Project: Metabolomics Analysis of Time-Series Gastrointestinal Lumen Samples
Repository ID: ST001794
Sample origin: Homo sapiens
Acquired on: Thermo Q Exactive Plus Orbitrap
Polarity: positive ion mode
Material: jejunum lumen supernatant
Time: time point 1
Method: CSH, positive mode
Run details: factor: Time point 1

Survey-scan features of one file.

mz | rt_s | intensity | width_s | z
146.9808 | 766 | 1.3e5 | 2 | -
218.9206 | 766 | 1.0e5 | 5 | -
149.0603 | 766 | 9.4e4 | 3 | -
252.0467 | 766 | 3.3e5 | 12 | -
534.8743 | 766 | 2.2e5 | 11 | -
492.8859 | 766 | 1.8e5 | 11 | -
352.8989 | 766 | 1.6e5 | 9 | -
844.8000 | 766 | 8.6e4 | 3 | -
368.8842 | 767 | 7.5e4 | 4 | -
436.8715 | 767 | 8.3e4 | 3 | -
164.9212 | 767 | 1.1e5 | 10 | -
602.8618 | 768 | 1.7e5 | 8 | -
215.1058 | 768 | 8.7e4 | 2 | -
712.8363 | 769 | 9.0e4 | 3 | -
424.8981 | 769 | 3.0e5 | 15 | -
466.8869 | 770 | 1.8e5 | 14 | -
482.8584 | 770 | 9.5e4 | 8 | -
560.8742 | 770 | 9.0e4 | 3 | -
524.8452 | 770 | 8.6e4 | 4 | -
214.1501 | 771 | 4.3e5 | 3 | -
550.8466 | 771 | 9.8e4 | 2 | -
440.8706 | 771 | 9.2e4 | 9 | -
213.2293 | 773 | 1.2e5 | 9 | -
214.9565 | 773 | 1.2e5 | 6 | -
307.8938 | 773 | 1.0e5 | 6 | -
164.9306 | 773 | 9.3e4 | 12 | -
214.0351 | 774 | 4.9e5 | 3 | -
214.1265 | 774 | 8.6e4 | 3 | -
224.1289 | 774 | 8.4e4 | 6 | -
214.1500 | 775 | 4.0e5 | 3 | -
214.1166 | 775 | 1.0e5 | 2 | -
215.1058 | 775 | 8.0e4 | 3 | -
196.1563 | 776 | 7.6e4 | 7 | -
135.1020 | 777 | 5.0e5 | 2 | -
125.9867 | 779 | 3.4e5 | 8 | -
